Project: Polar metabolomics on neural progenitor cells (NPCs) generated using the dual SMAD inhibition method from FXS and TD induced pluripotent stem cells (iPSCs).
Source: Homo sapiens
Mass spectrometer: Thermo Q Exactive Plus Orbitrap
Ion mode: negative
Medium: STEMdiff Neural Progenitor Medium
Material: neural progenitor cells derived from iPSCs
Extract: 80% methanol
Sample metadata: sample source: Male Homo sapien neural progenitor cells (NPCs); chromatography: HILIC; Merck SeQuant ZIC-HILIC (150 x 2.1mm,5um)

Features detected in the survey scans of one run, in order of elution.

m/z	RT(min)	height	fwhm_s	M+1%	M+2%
219.088	8.90	4.0e5	18	-	-
189.041	8.90	3.9e5	21	-	-
141.029	8.90	3.9e5	20	-	-
215.068	8.90	3.8e5	10	-	-
123.030	8.90	3.5e5	20	-	-
192.077	8.90	3.4e5	21	-	-
187.073	8.90	3.4e5	23	-	-
217.083	8.90	3.4e5	13	-	-
94.040	8.90	3.3e5	28	-	-
201.089	8.90	3.3e5	21	-	-
79.029	8.90	3.2e5	23	-	-
220.084	8.90	3.2e5	10	-	-
182.047	8.90	3.1e5	23	-	-
127.014	8.90	3.0e5	8	-	-
218.104	8.90	3.0e5	20	-	-
180.041	8.90	3.0e5	18	-	-
139.014	8.90	2.9e5	11	-	-
167.056	8.90	2.9e5	18	-	-
115.050	8.90	2.8e5	38	-	-
158.054	8.90	2.7e5	18	-	-
72.992	8.90	2.7e5	10	-	-
149.082	8.90	2.7e5	23	-	-
152.082	8.90	2.4e5	27	-	-
112.003	8.90	2.3e5	16	-	-
151.070	8.90	2.3e5	18	-	-
137.071	8.90	2.3e5	16	-	-
197.083	8.90	2.2e5	10	-	-
167.045	8.90	2.1e5	11	-	-
207.052	8.90	2.1e5	11	-	-
176.065	8.90	2.1e5	17	-	-
209.067	8.90	1.9e5	11	-	-
143.045	8.90	1.9e5	8	-	-
168.077	8.90	1.9e5	25	-	-
201.041	8.90	1.8e5	14	-	-
199.098	8.90	1.7e5	21	-	-
96.019	8.90	1.7e5	8	-	-
166.025	8.90	1.6e5	8	-	-
195.067	8.90	1.6e5	8	-	-
176.093	8.90	1.5e5	13	-	-
199.081	8.90	1.5e5	7	-	-
129.045	8.90	1.5e5	10	-	-
126.055	8.90	1.4e5	11	-	-
103.029	8.90	1.3e5	6	-	-
217.109	8.90	1.2e5	10	-	-
449.108	8.90	1.2e5	14	-	-
334.126	8.91	7.4e5	10	-	-
115.014	8.93	7.4e5	11	-	-
117.020	8.93	6.5e5	7	-	-
76.987	8.93	4.9e5	11	-	-
100.003	8.93	4.7e5	17	-	-
195.051	8.93	3.0e5	18	-	-
129.029	8.93	3.0e5	11	-	-
102.018	8.93	2.9e5	25	-	-
126.018	8.93	2.8e5	18	-	-
156.041	8.93	2.7e5	16	-	-
99.055	8.93	2.4e5	37	-	-
96.044	8.93	2.4e5	17	-	-
154.025	8.93	2.0e5	11	-	-
122.054	8.93	1.8e5	20	-	-
122.043	8.93	1.7e5	13	-	-
80.024	8.93	1.5e5	8	-	-
118.050	8.93	1.3e5	9	-	-
229.012	8.93	1.3e5	8	-	-
196.072	8.93	1.3e5	7	-	-
308.099	8.95	5.5e5	8	12	-
90.970	8.95	3.3e5	43	-	-
247.094	8.96	1.4e5	14	-	-
236.078	8.97	3.0e5	10	-	-
124.039	8.97	2.4e5	43	-	-
346.056	8.97	1.4e5	11	-	-
448.005	8.98	1.6e5	9	-	-
259.022	9.00	5.9e5	7	24	-
468.130	9.00	2.4e5	7	17	-
304.061	9.00	1.7e5	8	-	-
101.034	9.00	1.5e5	30	-	-
165.066	9.00	1.3e5	7	-	-
415.077	9.00	1.7e5	9	-	-
429.058	9.02	9.1e5	9	12	-
191.996	9.02	1.8e5	10	-	-
103.998	9.02	1.6e5	41	-	-
182.963	9.02	1.5e5	9	-	-
251.004	9.02	1.3e5	14	-	-
487.101	9.03	3.3e5	10	17	-
393.095	9.03	2.2e5	9	-	-
288.006	9.03	1.8e5	9	-	-
604.131	9.03	1.7e5	9	-	-
232.010	9.05	6.0e5	11	-	-
113.023	9.05	3.4e5	16	-	-
428.027	9.05	2.9e5	9	-	-
443.047	9.05	1.8e5	7	-	-
328.981	9.05	1.6e5	9	35	-
356.976	9.05	1.4e5	9	-	-
272.003	9.05	1.3e5	7	-	-
278.999	9.05	1.2e5	13	-	-
323.029	9.05	6.0e5	9	11	-
421.065	9.05	5.7e5	7	9	-
192.017	9.07	4.8e5	10	-	-
157.013	9.07	2.4e5	10	-	-
120.980	9.07	2.0e5	9	-	-
103.039	9.07	2.0e5	45	-	-
231.998	9.07	1.6e5	11	-	-
684.052	9.07	1.3e5	11	-	-
73.028	9.09	3.4e5	26	-	-
157.086	9.09	1.9e5	50	-	-
361.996	9.09	1.4e5	7	-	-
345.023	9.10	4.5e5	7	15	-
380.026	9.12	3.3e5	7	-	-
839.093	9.12	1.8e5	7	-	-
493.027	9.12	1.6e5	9	14	-
344.039	9.12	1.9e5	10	-	-
360.016	9.14	1.1e6	10	-	-
280.104	9.14	6.5e5	11	8	-
273.038	9.14	4.1e5	12	7	-
248.957	9.14	1.9e5	7	-	-
216.052	9.14	1.5e5	16	-	-
92.013	9.14	1.2e5	7	-	-
613.140	9.14	1.1e6	10	24	6
258.038	9.14	5.3e5	10	5	-
380.945	9.14	2.4e5	6	-	-
357.000	9.14	2.3e5	6	-	-
416.967	9.14	1.5e5	7	-	-
74.023	9.16	1.1e6	29	-	-
379.029	9.16	7.9e5	7	-	-
628.058	9.16	7.4e5	13	20	6
97.003	9.16	3.0e5	17	-	-
228.957	9.16	2.4e5	10	-	-
220.084	9.16	2.2e5	5	-	-
79.029	9.16	1.9e5	21	-	-
124.014	9.16	1.8e5	16	-	-
460.087	9.16	1.7e5	7	-	-
123.066	9.16	1.7e5	11	-	-
207.052	9.16	1.6e5	17	-	-
181.072	9.16	1.6e5	19	-	-
112.003	9.16	1.6e5	19	-	-
197.057	9.16	1.6e5	9	-	-
158.054	9.16	1.5e5	16	-	-
149.082	9.16	1.5e5	19	-	-
188.046	9.16	1.5e5	6	-	-
139.014	9.16	1.5e5	19	-	-
160.070	9.16	1.4e5	17	-	-
245.079	9.16	1.4e5	10	-	-
204.052	9.16	1.4e5	14	-	-
149.071	9.16	1.3e5	11	-	-
139.061	9.16	1.3e5	10	-	-
186.041	9.16	1.3e5	7	-	-
167.045	9.16	1.3e5	14	-	-
450.102	9.17	2.5e5	10	17	-
324.946	9.19	6.8e5	11	10	8
476.075	9.19	5.6e5	10	17	-
190.972	9.19	1.9e5	9	-	-
342.956	9.19	1.3e5	9	-	-
402.923	9.19	1.5e5	10	18	-
209.030	9.21	5.0e5	19	-	-
203.067	9.21	2.9e5	13	-	-
258.921	9.21	1.4e5	10	-	-
372.971	9.22	1.6e5	9	-	-
100.984	9.24	3.3e5	43	-	-
74.992	9.24	2.7e5	37	-	-
99.007	9.24	2.7e5	24	-	-
171.040	9.24	2.4e5	14	-	-
76.987	9.24	2.0e5	9	-	-
71.012	9.24	1.9e5	24	-	-
83.012	9.24	1.8e5	21	-	-
198.954	9.24	1.7e5	11	-	-
156.041	9.24	1.5e5	17	-	-
125.071	9.24	1.4e5	14	-	-
390.982	9.24	1.4e5	10	-	-
185.154	9.24	1.3e5	23	-	-
172.957	9.26	5.8e5	10	-	-
154.946	9.26	1.8e5	7	-	-
328.059	9.26	1.7e5	12	29	-
166.995	9.28	2.3e5	7	-	-
229.083	9.29	4.4e5	13	13	-
347.040	9.29	1.7e5	10	-	-
334.078	9.29	1.6e5	11	13	-
111.008	9.31	3.1e5	20	-	-
161.993	9.31	3.0e5	6	-	-
112.984	9.31	1.9e5	50	-	-
308.016	9.31	1.9e5	6	-	-
344.976	9.31	1.6e5	9	-	-
260.089	9.31	1.3e5	13	-	-
303.013	9.31	6.6e5	5	-	-
323.078	9.31	1.7e5	7	-	-
295.967	9.31	1.7e5	6	-	-
281.031	9.33	1.0e6	5	-	-
217.989	9.33	3.8e5	7	-	-
117.020	9.33	3.1e5	10	-	-
233.078	9.33	2.9e5	11	-	-
340.998	9.33	2.0e5	5	-	-
444.033	9.33	2.0e5	4	-	-
197.083	9.33	1.6e5	17	-	-
422.972	9.33	1.4e5	4	-	-
167.996	9.35	7.5e5	9	-	-
259.971	9.35	6.3e5	5	-	-
297.956	9.35	4.0e5	4	-	-
400.990	9.35	3.7e5	4	-	-
193.035	9.35	1.7e5	10	-	-
164.071	9.35	1.6e5	33	-	-
275.125	9.35	1.5e5	8	-	-
467.092	9.35	1.5e5	6	-	-
357.948	9.36	4.8e5	4	-	-
284.948	9.36	1.7e5	6	-	-
252.924	9.36	1.5e5	3	-	-
135.029	9.38	7.6e5	17	-	-
377.922	9.38	2.4e5	4	-	-
335.966	9.38	2.2e5	7	-	-
314.880	9.38	2.1e5	4	-	-
404.054	9.38	2.0e5	13	-	-
455.912	9.38	1.8e5	6	-	-
261.029	9.38	5.5e5	7	5	-
325.184	9.38	3.3e5	51	-	-
489.994	9.38	1.7e5	8	-	-
455.926	9.38	1.5e5	6	-	-
326.989	9.40	4.9e5	7	-	-
265.148	9.40	3.1e5	50	-	-
219.978	9.40	2.8e5	10	-	-
212.075	9.40	2.0e5	16	-	-
279.164	9.40	1.7e5	32	-	-
207.014	9.40	1.7e5	10	-	-
402.995	9.40	1.7e5	11	-	-
479.870	9.40	1.4e5	8	-	-
457.889	9.43	6.8e5	9	8	-
136.948	9.43	3.4e5	24	-	-
170.996	9.43	3.2e5	14	-	-
531.920	9.43	2.7e5	9	-	-
433.943	9.43	2.6e5	9	-	-
311.169	9.43	2.5e5	49	-	-
96.955	9.43	1.9e5	6	-	-
409.146	9.43	1.6e5	17	26	-
185.111	9.43	1.4e5	37	-	-
135.970	9.43	1.2e5	6	-	-
176.927	9.45	6.3e5	10	-	-
555.865	9.45	2.6e5	10	-	-
629.896	9.45	1.3e5	7	-	-
228.089	9.47	7.0e5	5	-	-
80.962	9.47	6.9e5	14	-	-
225.089	9.47	6.2e5	5	-	-
243.100	9.47	4.9e5	4	-	-
230.104	9.47	4.8e5	3	-	-
488.878	9.47	4.7e5	11	-	-
226.073	9.47	4.3e5	5	-	-
241.084	9.47	4.0e5	3	-	-
294.928	9.47	2.8e5	14	-	-
199.073	9.47	2.5e5	7	-	-
257.044	9.47	2.5e5	6	-	-
242.068	9.47	2.4e5	4	-	-
281.116	9.47	2.3e5	4	-	-
144.019	9.47	2.2e5	7	-	-
285.111	9.47	2.2e5	4	-	-
239.069	9.47	2.0e5	6	-	-
253.121	9.47	2.0e5	4	-	-
143.070	9.47	2.0e5	38	-	-
278.116	9.47	2.0e5	4	-	-
226.084	9.47	1.9e5	4	-	-
280.036	9.47	1.8e5	16	-	-
106.048	9.47	1.8e5	7	-	-
233.068	9.47	1.6e5	4	-	-
284.127	9.47	1.6e5	4	-	-
254.116	9.47	1.4e5	4	-	-
310.106	9.47	1.4e5	4	-	-
235.083	9.47	1.4e5	4	-	-
283.095	9.47	1.4e5	6	-	-
279.100	9.47	1.3e5	4	-	-
363.125	9.47	1.3e5	29	-	-
270.100	9.47	1.3e5	6	-	-
289.106	9.47	1.2e5	6	-	-
250.084	9.47	1.2e5	4	-	-
266.080	9.47	1.2e5	4	-	-
398.886	9.50	1.1e6	13	-	-
390.901	9.50	1.0e6	15	-	-
316.869	9.50	7.0e5	12	-	-
298.859	9.50	2.8e5	11	-	-
96.506	9.50	2.4e5	11	-	-
300.909	9.50	2.3e5	11	-	-
97.434	9.50	2.3e5	10	-	-
510.846	9.50	1.5e5	24	-	-
586.855	9.50	1.4e5	11	-	-
634.746	9.52	4.7e5	11	22	5
397.890	9.52	3.8e5	11	-	-
652.757	9.52	3.5e5	17	-	-
732.723	9.52	2.6e5	7	-	-
474.813	9.52	2.3e5	30	-	-
136.961	9.52	1.8e5	13	-	-
426.819	9.52	1.6e5	9	-	-
546.778	9.52	1.3e5	3	-	-
357.000	9.54	6.2e5	13	12	-
78.955	9.54	4.3e5	6	-	-
104.024	9.54	4.1e5	6	-	-
514.825	9.54	3.4e5	14	-	-
212.075	9.54	2.0e5	151	-	-
102.018	9.54	1.8e5	7	-	-
137.071	9.54	1.7e5	7	-	-
496.864	9.54	1.7e5	14	-	-
101.034	9.54	1.6e5	7	-	-
260.026	9.54	1.6e5	10	-	-
140.975	9.54	1.6e5	11	-	-
618.786	9.54	1.5e5	13	-	-
478.922	9.55	1.7e5	13	-	-
610.800	9.57	9.0e5	17	11	-
96.959	9.57	8.7e5	4	-	-
554.779	9.57	3.1e5	19	15	-
96.938	9.57	2.6e5	6	-	-
157.086	9.57	2.0e5	10	-	-
96.978	9.59	5.5e5	11	-	-
133.028	9.59	3.8e5	6	-	-
266.088	9.59	2.6e5	12	-	-
112.984	9.59	2.1e5	322	-	-
94.037	9.59	1.8e5	7	-	-
221.068	9.59	1.5e5	6	-	-
123.038	9.59	1.4e5	6	-	-
330.880	9.59	1.3e5	30	-	-
364.065	9.59	1.3e5	11	-	-
416.851	9.60	3.7e5	14	-	-
510.861	9.60	1.8e5	23	-	-
210.007	9.62	8.4e5	10	-	-
71.012	9.62	7.8e5	13	-	-
436.828	9.62	7.5e5	24	6	-
230.991	9.62	4.6e5	10	-	-
96.973	9.62	3.6e5	10	-	-
180.077	9.62	2.7e5	10	-	-
119.035	9.62	2.7e5	4	-	-
73.028	9.62	2.4e5	72	-	-
164.057	9.62	2.4e5	7	-	-
94.040	9.62	2.2e5	7	-	-
142.050	9.62	2.1e5	109	-	-
147.055	9.62	2.1e5	13	-	-
249.089	9.62	1.4e5	6	-	-
185.154	9.62	1.4e5	9	-	-
268.095	9.62	1.4e5	4	-	-
432.856	9.62	1.3e5	28	-	-
480.982	9.62	8.2e5	10	12	4
274.025	9.62	8.1e5	6	-	-
237.980	9.64	9.8e5	10	-	-
412.870	9.64	6.7e5	29	18	-
72.992	9.64	4.2e5	11	-	-
534.805	9.64	5.3e5	22	-	-
317.058	9.66	5.1e5	9	15	-
221.060	9.69	7.1e5	12	11	-
158.046	9.69	6.7e5	7	-	-
266.968	9.69	6.4e5	13	-	-
225.089	9.69	6.1e5	3	-	-
204.089	9.69	5.1e5	7	-	-
158.035	9.69	4.2e5	7	-	-
243.100	9.69	3.6e5	4	-	-
155.035	9.69	3.5e5	6	-	-
239.105	9.69	3.2e5	3	-	-
224.094	9.69	3.1e5	3	-	-
143.035	9.69	3.0e5	6	-	-
148.062	9.69	2.7e5	7	-	-
240.089	9.69	2.7e5	4	-	-
158.054	9.69	2.6e5	4	-	-
215.093	9.69	2.6e5	7	-	-
219.088	9.69	2.5e5	6	-	-
251.105	9.69	2.5e5	3	-	-
132.964	9.69	2.4e5	10	-	-
252.100	9.69	2.4e5	4	-	-
244.084	9.69	2.3e5	5	-	-
136.014	9.69	2.3e5	10	-	-
192.066	9.69	2.1e5	20	-	-
218.104	9.69	2.1e5	10	-	-
246.100	9.69	1.9e5	4	-	-
187.098	9.69	1.9e5	10	-	-
188.046	9.69	1.8e5	7	-	-
271.095	9.69	1.8e5	4	-	-
231.100	9.69	1.8e5	3	-	-
119.043	9.69	1.8e5	6	-	-
282.111	9.69	1.8e5	3	-	-
231.089	9.69	1.8e5	4	-	-
209.067	9.69	1.7e5	7	-	-
129.038	9.69	1.7e5	19	-	-
172.070	9.69	1.7e5	10	-	-
227.069	9.69	1.7e5	4	-	-
258.100	9.69	1.6e5	6	-	-
240.100	9.69	1.6e5	4	-	-
283.095	9.69	1.6e5	4	-	-
239.069	9.69	1.5e5	4	-	-
127.014	9.69	1.5e5	10	-	-
266.116	9.69	1.4e5	4	-	-
174.030	9.69	1.4e5	6	-	-
226.084	9.69	1.3e5	4	-	-
632.782	9.69	1.3e5	19	-	-
238.073	9.69	1.3e5	4	-	-
117.019	9.71	6.6e5	6	-	-
118.003	9.71	3.8e5	6	-	-
117.045	9.71	3.0e5	9	-	-
115.029	9.71	3.0e5	6	-	-
434.865	9.71	2.9e5	17	-	-
212.057	9.71	2.8e5	10	-	-
220.084	9.71	2.5e5	10	-	-
144.019	9.71	2.2e5	6	-	-
532.842	9.71	1.6e5	18	-	-
93.044	9.71	1.4e5	11	-	-
185.111	9.71	1.4e5	49	-	-
281.116	9.71	1.4e5	4	-	-
556.788	9.71	1.3e5	20	-	-
387.118	9.73	7.0e5	10	12	-
165.018	9.73	2.1e5	11	-	-
96.972	9.76	4.1e5	7	-	-
423.162	9.76	2.1e5	33	32	-
164.071	9.76	1.6e5	54	-	-
